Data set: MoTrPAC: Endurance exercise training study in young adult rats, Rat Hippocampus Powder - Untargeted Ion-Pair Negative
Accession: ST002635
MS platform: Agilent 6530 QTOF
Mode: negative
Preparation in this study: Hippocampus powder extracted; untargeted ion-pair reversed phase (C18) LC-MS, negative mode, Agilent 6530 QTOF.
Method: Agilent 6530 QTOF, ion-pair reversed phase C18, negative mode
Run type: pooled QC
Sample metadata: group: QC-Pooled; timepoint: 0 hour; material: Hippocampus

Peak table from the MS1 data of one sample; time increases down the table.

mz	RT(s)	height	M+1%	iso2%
340.011	352	3.5e3	-	-
790.652	352	2.9e3	-	-
447.960	352	2.2e3	-	-
504.052	352	2.0e3	-	-
343.021	352	1.5e3	-	-
857.701	352	1.4e3	-	-
419.965	352	1.4e3	-	-
437.978	352	1.4e3	-	-
512.833	352	1.2e3	-	-
101.025	352	1.1e3	-	-
272.044	352	1.1e3	-	-
863.010	352	1.1e3	-	-
1112.023	352	1.1e3	-	-
602.029	352	9.3e2	-	-
986.609	352	9.1e2	-	-
680.044	353	3.8e3	23	-
737.741	353	1.6e3	-	-
414.858	353	9.6e2	-	-
338.989	353	9.6e2	-	-
436.966	353	9.4e2	-	-
124.008	353	9.3e2	-	-
618.161	354	2.3e3	-	-
716.138	354	2.2e3	-	-
684.832	354	1.6e3	-	-
688.070	354	1.5e3	-	-
782.807	354	1.0e3	-	-
642.125	354	9.7e2	-	-
510.859	356	3.1e3	-	-
608.836	356	1.8e3	-	-
216.929	356	1.3e3	-	-
1017.964	356	1.1e3	-	-
642.770	356	1.1e3	-	-
804.790	356	1.1e3	-	-
276.861	356	1.0e3	-	-
826.769	356	1.0e3	-	-
902.767	356	1.0e3	-	-
446.820	356	9.6e2	-	-
314.906	357	3.5e3	-	-
820.964	357	3.4e3	22	-
428.848	357	2.6e3	-	-
